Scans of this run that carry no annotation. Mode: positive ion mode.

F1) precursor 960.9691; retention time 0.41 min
mz,intensity
132.0477,2
133.0891,2
158.9644,3
226.9527,4
556.8420,2
870.3339,2
942.5019,3
960.9698,100

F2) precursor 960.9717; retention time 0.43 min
mz,intensity
133.0848,5
226.9492,3
226.9549,6
226.9661,4
960.9688,100

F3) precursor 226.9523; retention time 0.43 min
mz,intensity
90.9767,100
94.0278,4
112.0833,4
123.0843,5
133.0892,4
137.0954,4
140.0720,4
158.9627,48
160.1763,4
167.1053,4
168.0408,23
174.0236,4
175.1470,7
181.2348,5

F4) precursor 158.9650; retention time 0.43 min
mz,intensity
90.9463,8
90.9786,100
101.0591,7
102.0908,10
113.0620,9
115.0597,5
116.0769,8
117.1071,9
124.9771,7
140.0767,4
141.0453,5
141.0713,6
141.0949,6
143.1043,8

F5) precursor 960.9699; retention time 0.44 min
mz,intensity
104.9566,4
111.0712,4
199.1224,4
226.9480,7
416.1373,4
772.2831,3
823.3604,4
826.3405,4
832.9423,3
844.2942,3
896.8585,5
957.9871,19
958.9975,5
960.9709,100

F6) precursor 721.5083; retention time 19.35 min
mz,intensity
109.1030,6
135.1163,5
147.1163,3
191.1830,5
259.2423,3
347.9601,4
407.3671,5
409.3803,33
410.3860,7
425.3753,7
449.4698,5
663.4550,13
664.4464,4
721.5043,100

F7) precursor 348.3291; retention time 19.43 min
mz,intensity
109.1013,33
223.2392,18
230.1423,47
239.1167,21
239.2367,89
240.2489,31
257.2536,23
289.1931,30
290.1636,46
307.2103,21
313.2719,100
330.3105,21
330.9967,19
331.2717,35

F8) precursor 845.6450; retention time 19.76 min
mz,intensity
165.0912,92
177.0907,22
179.1062,24
205.1225,33
217.1222,49
367.1883,34
423.3239,100
424.3284,30
435.3233,31
437.3389,60
585.3945,50
627.4406,51
628.4456,23
845.6428,27

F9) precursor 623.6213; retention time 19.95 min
mz,intensity
88.0757,30
149.0257,19
175.1079,16
282.2751,18
284.2965,20
299.3094,29
309.3292,14
517.3983,53
536.5728,62
564.5797,17
565.5662,100
566.5685,15
577.3948,16
622.0138,39

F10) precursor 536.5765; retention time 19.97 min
mz,intensity
205.1404,1
281.2970,2
282.2812,2
283.2739,1
299.3102,4
300.2911,1
433.2947,1
475.4035,1
501.3885,1
518.4380,1
520.4866,1
534.5687,1
536.5749,100

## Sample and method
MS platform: Maxis II q-TOF
Run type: blank
Data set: Various plant parts
Repository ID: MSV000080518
